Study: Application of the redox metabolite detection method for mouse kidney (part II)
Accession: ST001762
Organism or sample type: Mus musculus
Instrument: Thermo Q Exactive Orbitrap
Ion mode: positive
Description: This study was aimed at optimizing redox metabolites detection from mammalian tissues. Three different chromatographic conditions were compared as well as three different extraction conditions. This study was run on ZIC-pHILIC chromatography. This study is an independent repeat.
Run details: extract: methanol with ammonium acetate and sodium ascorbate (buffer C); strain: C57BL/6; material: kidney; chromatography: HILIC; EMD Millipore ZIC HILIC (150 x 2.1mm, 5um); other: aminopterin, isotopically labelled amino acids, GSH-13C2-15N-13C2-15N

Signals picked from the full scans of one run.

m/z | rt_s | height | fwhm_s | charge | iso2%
418.156 | 472 | 7.1e5 | 29 | - | -
85.028 | 472 | 3.3e5 | 16 | - | -
276.048 | 472 | 2.1e5 | 9 | - | -
209.003 | 473 | 1.0e6 | 22 | - | -
244.129 | 473 | 8.2e5 | 21 | - | -
260.074 | 473 | 6.8e5 | 22 | - | -
173.092 | 473 | 5.5e5 | 19 | - | -
102.128 | 473 | 3.7e5 | 24 | - | -
383.094 | 473 | 1.8e5 | 12 | - | -
395.017 | 475 | 4.6e5 | 18 | - | -
169.035 | 475 | 4.5e5 | 10 | - | -
249.108 | 475 | 4.0e5 | 12 | - | -
146.045 | 475 | 3.1e5 | 74 | - | -
91.770 | 475 | 1.6e5 | 22 | - | -
100.112 | 476 | 3.7e5 | 12 | - | -
161.832 | 476 | 3.6e5 | 13 | - | -
147.022 | 476 | 3.1e5 | 24 | - | -
279.159 | 476 | 2.5e5 | 157 | - | -
243.108 | 476 | 2.5e5 | 16 | - | -
203.066 | 478 | 9.3e5 | 13 | - | -
103.039 | 478 | 4.6e5 | 10 | - | -
288.144 | 478 | 3.0e5 | 28 | - | -
102.091 | 479 | 6.3e5 | 16 | - | -
810.132 | 481 | 8.8e5 | 15 | 1 | -
259.129 | 481 | 7.0e5 | 19 | - | -
322.143 | 481 | 3.8e5 | 24 | - | -
314.171 | 481 | 3.7e5 | 16 | - | -
289.139 | 482 | 1.1e6 | 13 | - | -
332.170 | 482 | 6.0e5 | 15 | - | -
161.130 | 482 | 5.5e5 | 18 | - | -
407.111 | 482 | 4.9e5 | 13 | - | -
334.197 | 482 | 2.4e5 | 12 | - | -
376.196 | 482 | 2.3e5 | 13 | - | -
136.021 | 482 | 2.0e5 | 59 | - | -
246.144 | 484 | 8.5e5 | 16 | - | -
178.107 | 484 | 3.5e5 | 30 | - | -
303.118 | 484 | 3.3e5 | 32 | - | -
213.064 | 484 | 3.3e5 | 15 | - | -
317.170 | 484 | 3.0e5 | 16 | - | -
197.089 | 485 | 7.7e5 | 15 | - | -
370.172 | 485 | 6.4e5 | 13 | - | -
274.187 | 485 | 5.4e5 | 16 | - | -
334.139 | 485 | 3.6e5 | 15 | - | -
160.079 | 485 | 2.5e5 | 12 | - | -
148.097 | 485 | 2.3e5 | 36 | - | -
238.092 | 485 | 1.9e5 | 10 | - | -
255.118 | 485 | 1.8e5 | 24 | - | -
289.150 | 486 | 2.8e5 | 13 | - | -
112.076 | 486 | 2.6e5 | 18 | - | -
334.161 | 486 | 1.4e5 | 10 | - | -
359.204 | 488 | 2.8e5 | 12 | - | -
117.102 | 488 | 8.7e4 | 27 | - | -
119.086 | 489 | 5.3e5 | 145 | - | -
381.117 | 489 | 3.9e5 | 16 | - | -
137.046 | 489 | 2.7e5 | 25 | - | -
302.087 | 489 | 2.6e5 | 13 | - | -
76.022 | 489 | 1.5e5 | 9 | - | -
248.132 | 489 | 1.4e5 | 10 | - | -
782.568 | 489 | 1.3e5 | 9 | - | -
294.108 | 489 | 1.3e5 | 10 | - | -
371.176 | 489 | 1.3e5 | 6 | - | -
735.573 | 489 | 1.2e5 | 19 | - | -
545.461 | 489 | 1.1e5 | 21 | - | -
365.143 | 491 | 1.0e6 | 16 | 1 | -
269.039 | 491 | 8.6e5 | 16 | - | -
292.046 | 491 | 4.6e5 | 16 | - | -
388.154 | 491 | 4.4e5 | 12 | 1 | -
203.103 | 491 | 4.3e5 | 18 | - | -
344.090 | 491 | 4.0e5 | 13 | - | -
292.115 | 491 | 3.8e5 | 15 | - | -
318.166 | 491 | 3.8e5 | 16 | - | -
194.085 | 491 | 3.1e5 | 49 | - | -
277.175 | 491 | 2.9e5 | 16 | - | -
276.155 | 491 | 2.7e5 | 13 | - | -
346.161 | 491 | 2.4e5 | 9 | - | -
291.021 | 491 | 2.2e5 | 12 | - | -
124.023 | 491 | 2.0e5 | 15 | - | -
127.050 | 491 | 1.9e5 | 16 | - | -
298.966 | 491 | 1.9e5 | 10 | - | -
410.136 | 491 | 1.8e5 | 15 | - | -
130.050 | 491 | 1.8e5 | 46 | - | -
236.998 | 491 | 1.8e5 | 43 | - | -
202.034 | 491 | 1.7e5 | 10 | - | -
395.105 | 491 | 1.6e5 | 15 | - | -
156.102 | 491 | 1.5e5 | 12 | - | -
161.038 | 491 | 1.1e5 | 6 | - | -
758.568 | 491 | 1.0e5 | 15 | - | -
379.171 | 491 | 1.0e5 | 7 | - | -
228.117 | 491 | 9.4e4 | 15 | - | -
968.362 | 491 | 9.3e4 | 13 | 3 | -
193.143 | 491 | 7.6e4 | 33 | - | -
287.171 | 491 | 7.4e4 | 9 | - | -
203.139 | 492 | 8.6e5 | 16 | - | -
209.077 | 492 | 6.5e5 | 107 | - | -
218.973 | 492 | 3.9e5 | 21 | - | -
284.124 | 492 | 3.3e5 | 15 | - | -
388.173 | 492 | 1.8e5 | 12 | - | -
274.110 | 492 | 1.7e5 | 10 | - | -
200.164 | 492 | 1.6e5 | 40 | - | -
173.056 | 492 | 1.5e5 | 37 | - | -
132.077 | 492 | 1.3e5 | 12 | - | -
221.111 | 492 | 1.3e5 | 31 | - | -
395.042 | 492 | 1.0e5 | 6 | - | -
139.050 | 492 | 8.4e4 | 34 | - | -
314.207 | 494 | 5.9e5 | 32 | 1 | -
131.081 | 494 | 3.2e5 | 18 | - | -
204.098 | 494 | 2.0e5 | 18 | - | -
193.054 | 494 | 1.9e5 | 40 | - | -
968.585 | 494 | 1.6e5 | 9 | - | -
372.121 | 494 | 1.2e5 | 9 | - | -
150.112 | 494 | 1.1e5 | 31 | - | -
159.051 | 494 | 1.1e5 | 15 | - | -
166.071 | 494 | 8.8e4 | 27 | - | -
970.254 | 494 | 8.7e4 | 13 | - | -
469.229 | 494 | 7.0e4 | 9 | - | -
227.114 | 495 | 9.8e5 | 18 | - | -
350.138 | 495 | 5.8e5 | 13 | 1 | -
245.113 | 495 | 3.4e5 | 18 | - | -
147.029 | 495 | 2.8e5 | 13 | - | -
260.124 | 495 | 2.8e5 | 16 | - | -
168.077 | 495 | 1.9e5 | 13 | - | -
199.169 | 495 | 1.6e5 | 37 | - | -
181.033 | 495 | 1.4e5 | 12 | - | -
338.084 | 495 | 1.2e5 | 12 | - | -
428.037 | 495 | 9.2e4 | 10 | - | -
293.063 | 495 | 9.2e4 | 19 | - | -
252.159 | 495 | 8.2e4 | 31 | - | -
341.145 | 495 | 8.1e4 | 10 | - | -
596.077 | 497 | 1.1e6 | 15 | 1 | -
343.107 | 497 | 7.4e5 | 15 | 1 | -
347.181 | 497 | 2.3e5 | 12 | - | -
327.166 | 497 | 1.9e5 | 15 | - | -
320.181 | 497 | 1.8e5 | 15 | - | -
163.075 | 497 | 1.3e5 | 41 | - | -
553.261 | 497 | 1.1e5 | 16 | - | -
410.167 | 497 | 8.8e4 | 12 | - | -
612.048 | 497 | 8.1e4 | 12 | - | -
255.108 | 497 | 8.0e4 | 12 | - | -
356.182 | 497 | 7.8e4 | 12 | - | -
139.018 | 497 | 7.5e4 | 27 | - | -
365.089 | 497 | 7.3e4 | 7 | - | -
98.984 | 497 | 7.3e4 | 18 | - | -
275.123 | 498 | 6.6e5 | 16 | 1 | -
246.181 | 498 | 3.7e5 | 15 | - | -
159.117 | 498 | 3.2e5 | 53 | - | -
386.167 | 498 | 3.2e5 | 12 | - | -
618.059 | 498 | 3.1e5 | 13 | - | -
183.086 | 498 | 2.7e5 | 16 | - | -
156.029 | 498 | 1.6e5 | 43 | - | -
228.053 | 498 | 1.3e5 | 31 | - | -
350.192 | 498 | 1.3e5 | 13 | - | -
304.248 | 498 | 1.2e5 | 40 | - | -
188.092 | 498 | 1.2e5 | 21 | - | -
970.478 | 498 | 1.1e5 | 22 | - | -
372.142 | 498 | 1.0e5 | 12 | - | -
412.094 | 498 | 9.6e4 | 7 | - | -
222.097 | 498 | 8.5e4 | 19 | - | -
240.036 | 498 | 8.3e4 | 15 | - | -
191.111 | 498 | 7.5e4 | 12 | - | -
340.268 | 498 | 7.3e4 | 12 | - | -
361.172 | 500 | 5.6e5 | 16 | 1 | -
396.120 | 500 | 5.2e5 | 10 | 1 | -
100.076 | 500 | 4.3e5 | 18 | - | -
206.071 | 500 | 4.0e5 | 18 | - | -
277.089 | 500 | 4.0e5 | 21 | - | -
222.998 | 500 | 3.2e5 | 13 | - | -
305.134 | 500 | 3.1e5 | 16 | - | -
309.042 | 500 | 3.1e5 | 16 | - | -
214.091 | 500 | 2.4e5 | 40 | - | -
87.044 | 500 | 2.2e5 | 18 | - | -
274.035 | 500 | 2.1e5 | 27 | - | -
219.174 | 500 | 1.8e5 | 46 | - | -
350.101 | 500 | 1.6e5 | 12 | - | -
327.116 | 500 | 1.4e5 | 13 | - | -
297.105 | 500 | 1.4e5 | 13 | - | -
332.118 | 500 | 1.1e5 | 10 | - | -
308.045 | 500 | 8.1e4 | 7 | - | -
395.159 | 500 | 7.6e4 | 9 | - | -
192.087 | 501 | 2.0e5 | 16 | - | -
270.119 | 501 | 1.9e5 | 24 | - | -
372.083 | 501 | 1.8e5 | 13 | - | -
234.108 | 501 | 1.7e5 | 36 | - | -
221.042 | 501 | 1.2e5 | 21 | - | -
364.187 | 501 | 1.1e5 | 15 | - | -
304.086 | 501 | 9.5e4 | 15 | - | -
328.090 | 501 | 8.0e4 | 10 | - | -
149.117 | 501 | 7.3e4 | 31 | - | -
291.155 | 503 | 1.0e6 | 21 | 1 | -
226.128 | 503 | 9.4e4 | 28 | - | -
243.145 | 504 | 5.1e5 | 16 | - | -
384.150 | 504 | 2.5e5 | 28 | - | -
204.123 | 504 | 1.7e5 | 24 | - | -
236.014 | 504 | 1.7e5 | 22 | - | -
332.075 | 504 | 1.7e5 | 16 | - | -
123.040 | 504 | 1.3e5 | 41 | - | -
429.208 | 504 | 1.1e5 | 16 | - | -
244.979 | 504 | 8.2e4 | 7 | - | -
165.076 | 504 | 7.3e4 | 9 | - | -
141.091 | 504 | 7.3e4 | 15 | - | -
144.982 | 506 | 8.2e5 | 43 | - | -
290.134 | 506 | 7.2e5 | 15 | 1 | -
146.980 | 506 | 3.6e5 | 37 | - | -
313.151 | 506 | 2.7e5 | 15 | - | -
312.116 | 506 | 2.3e5 | 16 | - | -
229.129 | 506 | 1.5e5 | 19 | - | -
422.106 | 506 | 1.4e5 | 30 | - | -
263.160 | 506 | 1.2e5 | 27 | - | -
288.155 | 506 | 1.2e5 | 15 | - | -
357.213 | 506 | 1.1e5 | 19 | - | -
130.123 | 506 | 9.9e4 | 33 | - | -
309.075 | 506 | 9.0e4 | 21 | - | -
545.887 | 506 | 7.5e4 | 10 | - | -
406.132 | 507 | 9.7e5 | 24 | 1 | -
322.107 | 507 | 4.4e5 | 18 | 1 | -
233.063 | 507 | 3.4e5 | 22 | - | -
400.133 | 507 | 3.1e5 | 19 | 1 | -
378.151 | 507 | 3.1e5 | 15 | - | -
218.102 | 507 | 1.8e5 | 13 | - | -
246.097 | 507 | 1.2e5 | 15 | - | -
117.066 | 507 | 1.2e5 | 25 | - | -
207.072 | 507 | 7.6e4 | 9 | - | -
128.953 | 507 | 7.6e4 | 12 | - | -
389.239 | 509 | 8.0e5 | 15 | 1 | -
263.111 | 509 | 4.0e5 | 13 | - | -
249.116 | 509 | 3.1e5 | 15 | - | -
188.176 | 509 | 1.8e5 | 41 | - | -
314.084 | 509 | 1.5e5 | 18 | - | -
313.136 | 509 | 9.5e4 | 10 | - | -
120.056 | 509 | 7.5e4 | 21 | - | -
240.096 | 509 | 7.4e4 | 15 | - | -
261.180 | 510 | 2.4e5 | 22 | - | -
274.092 | 510 | 1.8e5 | 21 | - | -
230.113 | 510 | 1.5e5 | 19 | - | -
393.117 | 510 | 9.2e4 | 13 | - | -
240.084 | 510 | 9.2e4 | 13 | - | -
115.964 | 510 | 8.0e4 | 22 | - | -
295.059 | 512 | 1.5e5 | 37 | - | -
324.095 | 512 | 9.6e4 | 15 | - | -
525.179 | 512 | 9.0e4 | 7 | - | -
452.218 | 512 | 7.2e4 | 10 | - | -
361.208 | 513 | 8.4e5 | 15 | 1 | -
308.121 | 513 | 3.8e5 | 15 | - | -
242.126 | 513 | 3.0e5 | 15 | - | -
269.080 | 513 | 1.9e5 | 37 | - | -
202.068 | 513 | 1.8e5 | 18 | - | -
255.008 | 513 | 1.4e5 | 34 | - | -
383.191 | 513 | 1.2e5 | 15 | - | -
251.185 | 513 | 1.2e5 | 40 | - | -
231.059 | 513 | 9.9e4 | 27 | - | -
265.085 | 513 | 9.8e4 | 12 | - | -
293.153 | 513 | 8.1e4 | 7 | - | -
299.135 | 515 | 9.3e5 | 15 | 1 | -
143.081 | 515 | 8.0e5 | 16 | - | -
244.129 | 515 | 5.1e5 | 16 | - | -
185.590 | 515 | 4.6e5 | 13 | - | -
370.172 | 515 | 4.2e5 | 13 | 1 | -
230.006 | 515 | 3.7e5 | 25 | - | -
454.192 | 515 | 3.7e5 | 16 | - | -
203.066 | 515 | 3.2e5 | 15 | - | -
250.051 | 515 | 3.0e5 | 44 | - | -
239.114 | 515 | 2.7e5 | 15 | - | -
254.063 | 515 | 2.4e5 | 18 | - | -
658.449 | 515 | 2.2e5 | 9 | - | -
275.135 | 515 | 1.6e5 | 22 | - | -
289.175 | 515 | 1.6e5 | 16 | - | -
243.074 | 515 | 1.4e5 | 13 | - | -
352.117 | 515 | 1.2e5 | 21 | - | -
235.169 | 515 | 1.0e5 | 40 | - | -
165.063 | 515 | 1.0e5 | 10 | - | -
345.188 | 515 | 1.0e5 | 9 | - | -
333.334 | 515 | 1.0e5 | 36 | - | -
250.086 | 515 | 1.0e5 | 31 | - | -
384.212 | 515 | 9.8e4 | 7 | - | -
330.102 | 515 | 9.7e4 | 16 | - | -
392.287 | 515 | 9.0e4 | 31 | - | -
283.128 | 515 | 8.7e4 | 16 | - | -
242.065 | 515 | 7.5e4 | 7 | - | -
227.100 | 516 | 5.0e5 | 13 | - | -
178.071 | 516 | 3.3e5 | 21 | - | -
146.081 | 516 | 2.4e5 | 21 | - | -
260.160 | 516 | 1.9e5 | 13 | - | -
225.048 | 516 | 1.7e5 | 18 | - | -
342.166 | 516 | 1.4e5 | 22 | - | -
279.047 | 516 | 1.2e5 | 16 | - | -
372.224 | 516 | 1.1e5 | 10 | - | -
240.142 | 516 | 8.1e4 | 25 | - | -
223.081 | 516 | 7.7e4 | 12 | - | -
183.078 | 516 | 7.5e4 | 33 | - | -
213.084 | 518 | 4.4e5 | 15 | - | -
247.139 | 518 | 3.4e5 | 15 | - | -
332.095 | 518 | 3.3e5 | 15 | - | -
177.069 | 518 | 3.3e5 | 16 | - | -
248.016 | 518 | 3.2e5 | 22 | - | -
148.043 | 518 | 2.9e5 | 16 | - | -
397.132 | 518 | 2.8e5 | 12 | - | -
323.000 | 518 | 2.7e5 | 18 | - | -
412.106 | 518 | 2.5e5 | 15 | - | -
301.074 | 518 | 2.1e5 | 18 | - | -
394.096 | 518 | 1.9e5 | 15 | - | -
141.999 | 518 | 1.8e5 | 19 | - | -
128.071 | 518 | 1.3e5 | 19 | - | -
889.150 | 518 | 1.3e5 | 9 | - | -
244.079 | 518 | 1.3e5 | 13 | - | -
171.100 | 518 | 1.1e5 | 37 | - | -
317.041 | 518 | 1.0e5 | 22 | - | -
237.196 | 518 | 1.0e5 | 30 | - | -
387.088 | 518 | 9.6e4 | 6 | - | -
397.245 | 518 | 8.4e4 | 12 | - | -
219.097 | 519 | 9.5e5 | 16 | - | -
275.160 | 519 | 7.4e5 | 13 | 1 | -
310.113 | 519 | 5.3e5 | 16 | - | -
320.170 | 519 | 3.4e5 | 15 | - | -
233.046 | 519 | 3.0e5 | 19 | - | -
495.075 | 519 | 2.8e5 | 15 | - | -
349.118 | 519 | 2.7e5 | 18 | - | -
463.145 | 519 | 2.4e5 | 13 | - | -
281.030 | 519 | 2.0e5 | 13 | - | -
731.611 | 519 | 1.8e5 | 13 | - | -
297.142 | 519 | 1.8e5 | 13 | - | -
320.160 | 519 | 9.3e4 | 9 | - | -
274.187 | 519 | 9.1e4 | 10 | - | -
233.077 | 519 | 8.8e4 | 9 | - | -
180.978 | 519 | 7.7e4 | 12 | - | -
70.065 | 519 | 7.6e4 | 18 | - | -
217.068 | 521 | 8.9e5 | 15 | - | -
303.155 | 521 | 5.9e5 | 16 | - | -
306.030 | 521 | 4.3e5 | 18 | - | -
156.083 | 521 | 3.4e5 | 4 | - | -
538.176 | 521 | 2.6e5 | 15 | - | -
358.126 | 521 | 2.3e5 | 10 | - | -
276.119 | 521 | 2.1e5 | 15 | - | -
174.076 | 521 | 2.0e5 | 15 | - | -
233.149 | 521 | 1.9e5 | 15 | - | -
406.080 | 521 | 1.8e5 | 9 | - | -
189.037 | 521 | 1.7e5 | 10 | - | -
89.107 | 521 | 1.5e5 | 39 | - | -
292.102 | 521 | 1.5e5 | 13 | - | -
379.120 | 521 | 1.2e5 | 12 | - | -
234.133 | 521 | 1.1e5 | 15 | - | -
348.176 | 521 | 8.5e4 | 22 | - | -
125.076 | 522 | 8.5e5 | 15 | - | -
178.059 | 522 | 6.7e5 | 12 | - | -
390.105 | 522 | 6.5e5 | 15 | - | -
148.060 | 522 | 6.2e5 | 25 | - | -
407.075 | 522 | 5.7e5 | 13 | 1 | -
219.047 | 522 | 5.7e5 | 12 | - | -
252.144 | 522 | 5.1e5 | 15 | - | -
338.182 | 522 | 4.0e5 | 13 | - | -
147.558 | 522 | 3.3e5 | 9 | - | -
327.166 | 522 | 3.2e5 | 13 | - | -
658.150 | 522 | 2.5e5 | 16 | - | -
156.068 | 522 | 2.4e5 | 9 | - | -
158.996 | 522 | 2.1e5 | 16 | - | -
256.094 | 522 | 2.0e5 | 13 | - | -
85.028 | 522 | 1.7e5 | 16 | - | -
161.092 | 522 | 1.4e5 | 15 | - | -
144.065 | 522 | 1.4e5 | 18 | - | -
221.063 | 522 | 1.2e5 | 13 | - | -
186.149 | 522 | 1.2e5 | 36 | - | -
389.104 | 522 | 1.1e5 | 10 | - | -
208.064 | 522 | 1.1e5 | 9 | - | -
102.055 | 524 | 1.1e6 | 15 | - | -
146.165 | 524 | 1.0e6 | 50 | - | -
157.074 | 524 | 9.2e5 | 12 | - | -
213.098 | 524 | 8.9e5 | 15 | - | -
332.164 | 524 | 7.2e5 | 12 | - | -
74.060 | 524 | 7.1e5 | 13 | - | -
320.145 | 524 | 6.8e5 | 12 | 1 | -
302.070 | 524 | 6.8e5 | 21 | - | -
386.146 | 524 | 6.4e5 | 19 | - | -
176.092 | 524 | 4.2e5 | 10 | - | -
272.124 | 524 | 3.8e5 | 16 | - | -
164.084 | 524 | 3.0e5 | 9 | - | -
294.109 | 524 | 3.0e5 | 12 | - | -
228.232 | 524 | 2.6e5 | 44 | - | -
335.094 | 524 | 2.6e5 | 7 | - | -
246.181 | 524 | 2.4e5 | 12 | - | -
494.079 | 524 | 2.3e5 | 13 | - | -
193.082 | 524 | 2.0e5 | 15 | - | -
82.052 | 524 | 1.9e5 | 7 | - | -
342.127 | 524 | 1.9e5 | 12 | - | -
326.132 | 524 | 1.9e5 | 10 | - | -
822.057 | 524 | 1.7e5 | 7 | - | -
290.171 | 524 | 1.7e5 | 12 | - | -
385.004 | 524 | 1.6e5 | 19 | - | -
469.079 | 524 | 1.5e5 | 10 | - | -
701.863 | 524 | 1.4e5 | 13 | - | -
213.048 | 524 | 1.2e5 | 19 | - | -
249.144 | 524 | 1.2e5 | 18 | - | -
388.173 | 525 | 9.5e5 | 13 | - | -
822.812 | 525 | 7.9e5 | 21 | - | -
731.388 | 525 | 6.3e5 | 19 | - | -
354.202 | 525 | 4.9e5 | 9 | - | -
118.079 | 525 | 4.1e5 | 12 | - | -
688.113 | 525 | 4.1e5 | 10 | - | -
277.139 | 525 | 2.7e5 | 9 | - | -
460.105 | 525 | 2.5e5 | 10 | - | -
106.086 | 525 | 2.5e5 | 12 | - | -
242.113 | 525 | 2.2e5 | 10 | - | -
385.150 | 525 | 2.1e5 | 9 | - | -
